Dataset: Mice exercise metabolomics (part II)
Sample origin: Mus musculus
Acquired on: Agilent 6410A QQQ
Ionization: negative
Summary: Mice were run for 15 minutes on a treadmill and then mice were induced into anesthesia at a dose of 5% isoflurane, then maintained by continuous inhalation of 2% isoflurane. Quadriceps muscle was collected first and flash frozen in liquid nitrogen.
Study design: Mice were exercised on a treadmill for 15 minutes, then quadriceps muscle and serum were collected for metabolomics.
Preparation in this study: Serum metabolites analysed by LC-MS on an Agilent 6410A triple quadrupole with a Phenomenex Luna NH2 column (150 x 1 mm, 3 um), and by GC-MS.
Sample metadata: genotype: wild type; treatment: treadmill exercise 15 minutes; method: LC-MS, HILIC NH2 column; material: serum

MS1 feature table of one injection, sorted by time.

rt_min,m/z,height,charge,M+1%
6.05,131.057,2.1e3,-,-
6.05,843.595,1.4e3,-,-
6.05,416.761,1.2e3,-,-
6.07,893.491,3.0e3,-,-
6.07,747.499,2.8e3,-,-
6.07,872.487,1.3e3,-,-
6.09,840.566,2.2e3,1,29
6.09,248.046,9.1e2,-,-
6.10,908.463,1.6e3,-,-
6.10,417.255,8.1e2,-,-
6.12,853.486,9.3e2,-,-
6.14,171.012,1.8e3,-,-
6.15,128.036,1.8e3,-,-
6.15,316.113,1.0e3,-,-
6.15,896.505,9.1e2,1,41
6.17,852.485,1.4e3,-,-
6.17,121.031,1.0e3,-,-
6.19,816.573,3.8e3,1,50
6.19,345.087,8.4e2,-,-
6.20,208.933,9.3e2,-,-
6.20,870.500,8.1e2,1,56
6.24,645.303,1.9e3,-,-
6.24,802.561,9.5e2,1,69
6.25,792.520,2.7e3,1,41
6.27,868.491,1.2e3,-,-
6.27,274.052,1.1e3,-,-
6.27,719.467,8.3e2,1,43
6.27,796.516,8.1e2,1,55
6.29,772.548,2.6e3,1,54
6.29,828.482,2.5e3,1,57
6.29,864.462,2.0e3,1,48
6.29,230.990,1.1e3,-,-
6.32,193.055,2.5e3,-,-
6.32,208.074,1.7e3,-,-
6.32,744.953,9.6e2,-,-
6.32,159.104,8.3e2,-,-
6.32,280.988,8.1e2,-,-
6.34,199.171,1.2e3,-,-
6.34,701.513,9.8e2,1,53
6.34,199.804,8.5e2,-,-
6.37,130.992,1.2e3,-,-
6.37,770.535,1.2e3,1,35
6.37,941.599,8.6e2,1,53
6.39,126.906,2.1e3,-,-
6.39,894.510,1.6e3,1,51
6.39,804.494,9.4e2,1,66
6.39,862.476,8.7e2,-,-
6.40,134.896,2.3e3,-,-
6.40,144.112,9.1e2,-,-
6.40,280.983,9.1e2,-,-
6.40,190.012,8.6e2,-,-
6.42,844.488,1.6e3,1,50
6.42,594.962,9.6e2,-,-
6.44,846.504,2.9e3,-,-
6.44,171.136,2.1e3,-,-
6.44,209.071,8.3e2,-,-
6.45,598.310,1.2e3,-,-
6.45,199.809,8.3e2,-,-
6.47,774.533,4.0e3,1,43
6.47,870.522,1.3e3,-,-
6.47,394.976,8.2e2,-,-
6.49,230.988,1.4e3,-,-
6.49,129.091,1.3e3,-,-
6.49,383.124,8.8e2,-,-
6.49,745.520,8.4e2,-,-
6.50,597.306,3.3e3,-,-
6.50,846.519,2.8e3,1,51
6.50,746.529,8.1e2,-,-
6.52,171.104,3.3e3,1,12
6.52,201.114,2.2e3,-,-
6.52,225.084,8.7e2,-,-
6.54,129.057,3.1e3,-,-
6.54,172.959,2.4e3,-,-
6.54,339.035,2.1e3,-,-
6.54,744.521,1.8e3,-,-
6.54,347.096,9.2e2,-,-
6.54,170.045,9.0e2,-,-
6.55,227.202,1.3e3,-,-
6.55,600.330,1.3e3,-,-
6.55,331.242,9.4e2,-,-
6.55,694.957,8.3e2,-,-
6.57,110.977,1.9e3,-,-
6.57,868.504,1.0e3,-,-
6.57,316.062,1.0e3,-,-
6.57,262.067,9.6e2,-,-
6.59,452.136,3.6e3,1,34
6.59,488.112,3.5e3,1,22
6.59,197.809,1.8e3,-,-
6.59,791.540,1.5e3,-,-
6.59,380.978,8.4e2,-,-
6.60,758.498,3.9e3,1,47
6.60,345.089,1.6e3,-,-
6.60,453.136,9.9e2,-,-
6.62,143.109,2.5e3,-,-
6.62,1195.731,2.1e3,1,75
6.62,595.288,1.8e3,1,26
6.62,171.139,1.8e3,-,-
6.62,130.993,1.6e3,-,-
6.62,131.060,1.3e3,-,-
6.62,265.148,1.2e3,-,-
